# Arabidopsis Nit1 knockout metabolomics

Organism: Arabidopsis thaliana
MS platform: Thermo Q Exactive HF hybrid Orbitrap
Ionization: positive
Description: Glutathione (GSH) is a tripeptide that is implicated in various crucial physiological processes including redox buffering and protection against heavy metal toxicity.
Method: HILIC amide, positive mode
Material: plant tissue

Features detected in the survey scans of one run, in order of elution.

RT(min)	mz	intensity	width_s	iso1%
8.39	275.135	9.0e6	2	10
8.39	195.069	7.2e6	2	9
8.39	390.161	3.2e6	2	23
8.39	178.108	2.5e6	3	-
8.40	153.076	8.7e6	4	6
8.40	230.079	5.9e6	3	7
8.40	90.055	5.7e6	2	-
8.40	245.114	4.5e6	3	13
8.40	315.129	4.1e6	3	12
8.40	347.157	3.3e6	3	12
8.40	117.055	2.8e6	4	-
8.40	337.111	2.4e6	4	-
8.40	64.031	2.1e6	3	-
8.40	231.171	2.0e6	3	-
8.40	353.085	1.8e6	4	-
8.40	175.072	1.8e6	2	-
8.40	64.032	1.3e6	3	-
8.40	366.133	1.3e6	2	-
8.40	601.261	1.2e6	3	-
8.40	114.055	1.2e6	4	-
8.40	257.127	1.5e6	3	-
8.40	547.218	1.5e6	2	-
8.40	462.107	1.5e6	4	-
8.42	76.039	8.6e6	4	-
8.42	150.076	1.7e6	3	-
8.42	173.092	7.5e6	3	10
8.42	88.076	7.3e6	7	-
8.42	100.076	6.7e6	8	-
8.42	90.055	5.5e6	4	-
8.42	128.071	5.0e6	4	5
8.42	192.100	3.8e6	2	-
8.42	252.145	2.5e6	3	-
8.42	730.168	2.3e6	2	22
8.42	370.098	1.9e6	2	-
8.42	388.183	1.5e6	9	-
8.42	266.124	1.4e6	10	-
8.42	229.059	1.3e6	3	-
8.42	384.181	1.3e6	3	-
8.43	84.044	3.4e6	4	-
8.43	114.103	2.1e6	2	-
8.43	62.060	1.3e6	2	-
8.43	194.154	1.1e6	49	-
8.44	128.118	9.8e6	3	8
8.44	72.081	2.4e6	3	-
8.45	146.142	8.7e6	3	-
8.45	192.087	4.6e6	2	-
8.45	114.103	2.7e6	2	-
8.45	278.117	1.7e6	2	-
8.45	74.071	1.6e6	2	-
8.45	439.219	1.5e6	3	-
8.46	180.069	6.3e6	2	-
8.46	187.108	5.0e6	2	18
8.46	330.140	1.6e6	9	-
8.46	402.248	3.9e6	2	-
8.46	125.000	3.0e6	2	-
8.46	185.033	1.7e6	6	-
8.47	296.066	5.4e6	3	-
8.47	280.093	3.5e6	3	-
8.48	455.193	1.6e6	2	-
8.48	184.074	5.0e6	4	-
8.48	256.973	3.2e6	3	-
8.49	130.043	7.4e6	4	-
8.49	253.119	3.7e6	3	-
8.49	263.252	3.6e6	3	-
8.49	64.777	2.7e6	4	-
8.49	64.778	1.9e6	3	-
8.50	125.000	6.5e6	3	-
8.50	98.984	3.9e6	2	-
8.50	253.115	3.4e6	3	-
8.50	149.279	3.4e6	3	-
8.52	171.077	6.7e6	4	-
8.52	146.587	2.6e6	4	-
8.52	293.146	8.9e6	3	-
8.52	102.055	7.9e6	7	-
8.52	135.081	5.8e6	6	-
8.52	360.141	1.6e6	2	-
8.53	144.921	3.8e6	5	-
8.53	169.059	3.4e6	6	-
8.53	149.281	3.3e6	6	-
8.53	593.417	1.5e6	3	-
8.54	485.162	3.4e6	2	-
8.54	131.881	1.6e6	5	-
8.54	344.092	6.8e6	5	-
8.54	129.066	3.5e6	10	-
8.54	356.119	3.4e6	2	-
8.54	102.074	1.4e6	5	-
8.55	278.117	3.1e6	3	-
8.55	232.120	1.4e6	2	-
8.56	323.131	6.3e6	3	-
8.56	258.136	1.5e6	4	-
8.57	117.030	6.3e6	3	-
8.57	353.117	2.5e6	3	-
8.57	146.588	2.3e6	4	-
8.57	178.059	2.0e6	3	-
8.57	141.001	1.6e6	7	-
8.57	147.568	2.6e6	3	-
8.57	74.024	1.9e6	3	-
8.57	212.176	1.5e6	2	-
8.58	258.218	4.6e6	3	-
8.58	90.055	4.1e6	12	-
8.58	76.039	2.6e6	8	-
8.58	120.066	2.1e6	6	-
8.58	230.186	1.7e6	2	-
8.58	256.976	1.3e6	3	-
8.59	219.098	7.5e6	2	-
8.59	244.130	4.0e6	2	-
8.59	199.044	3.0e6	5	-
8.59	346.125	3.0e6	2	-
8.59	215.018	2.8e6	6	-
8.59	256.130	2.5e6	4	-
8.59	118.086	2.5e6	5	-
8.59	83.061	2.1e6	4	-
8.59	457.112	2.1e6	3	-
8.59	98.060	1.4e6	4	-
8.59	172.072	1.3e6	4	-
8.59	280.139	2.6e6	4	-
8.59	202.126	1.2e6	6	-
8.60	360.151	1.7e6	4	-
8.60	100.112	1.2e6	5	-
8.61	305.135	7.6e6	4	14
8.61	271.152	2.3e6	2	-
8.61	288.142	2.3e6	3	-
8.61	286.213	1.7e6	2	-
8.61	532.160	1.4e6	3	-
8.61	230.114	1.1e6	4	-
8.61	74.060	1.5e6	5	-
8.61	439.132	1.3e6	2	-
8.61	129.037	1.3e6	3	-
8.62	265.103	3.2e6	5	-
8.62	276.186	2.8e6	2	-
8.62	242.187	2.5e6	2	-
8.62	142.098	2.5e6	5	-
8.62	138.596	2.2e6	3	-
8.62	74.097	1.5e6	5	-
8.64	309.116	5.8e6	4	-
8.64	148.060	9.5e6	1	-
8.65	150.076	5.4e6	4	-
8.65	99.008	1.4e6	3	-
8.65	360.141	1.3e6	3	-
8.66	70.029	8.5e6	3	-
8.66	155.043	3.5e6	5	-
8.66	132.640	3.1e6	2	-
8.66	133.484	2.9e6	2	-
8.66	499.136	2.9e6	3	-
8.66	171.017	2.5e6	3	-
8.66	157.061	1.6e6	4	-
8.66	98.024	5.4e6	3	-
8.66	134.956	2.7e6	3	-
8.66	131.205	2.7e6	3	-
8.66	475.177	2.1e6	3	-
8.67	163.071	4.0e6	2	-
8.67	421.103	1.8e6	2	-
8.67	280.114	1.4e6	3	-
8.68	135.066	4.5e6	2	-
8.68	385.129	4.3e6	4	-
8.68	87.063	2.4e6	2	-
8.69	124.040	7.6e6	2	-
8.69	149.058	5.6e6	3	-
8.69	130.057	5.0e6	2	-
8.69	131.034	4.8e6	2	-
8.69	145.145	4.0e6	2	-
8.69	171.077	3.3e6	3	-
8.69	279.101	2.9e6	3	14
8.69	150.287	2.8e6	2	-
8.69	145.884	2.8e6	2	-
8.69	85.029	2.8e6	2	-
8.69	131.047	2.4e6	3	-
8.69	352.118	2.3e6	2	-
8.69	148.557	2.2e6	2	-
8.69	147.566	1.9e6	2	-
8.70	218.114	4.0e6	3	-
8.70	130.044	2.9e6	4	-
8.70	425.204	2.4e6	5	-
8.70	231.146	2.2e6	2	-
8.70	105.074	1.5e6	2	-
8.70	293.117	1.5e6	2	-
8.70	150.073	1.5e6	2	-
8.70	153.092	1.2e6	3	-
8.70	162.076	8.5e6	7	-
8.70	220.082	5.8e6	2	-
8.70	180.087	4.1e6	9	-
8.70	282.119	3.5e6	8	-
8.70	296.134	1.4e6	5	-
8.71	228.171	2.8e6	3	-
8.71	368.734	1.6e6	3	60
8.71	293.135	1.6e6	4	-
8.71	302.135	1.2e6	7	-
8.72	116.071	8.4e6	2	-
8.72	100.076	6.0e6	9	-
8.72	172.145	3.7e6	3	-
8.72	160.074	1.8e6	4	-
8.72	280.085	5.9e6	3	-
8.72	115.087	4.1e6	4	-
8.72	229.130	4.0e6	5	-
8.72	114.055	3.4e6	4	-
8.72	218.066	1.9e6	3	-
8.73	214.059	5.7e6	4	-
8.73	70.065	4.7e6	4	-
8.73	198.085	3.2e6	3	-
8.73	133.097	3.0e6	3	-
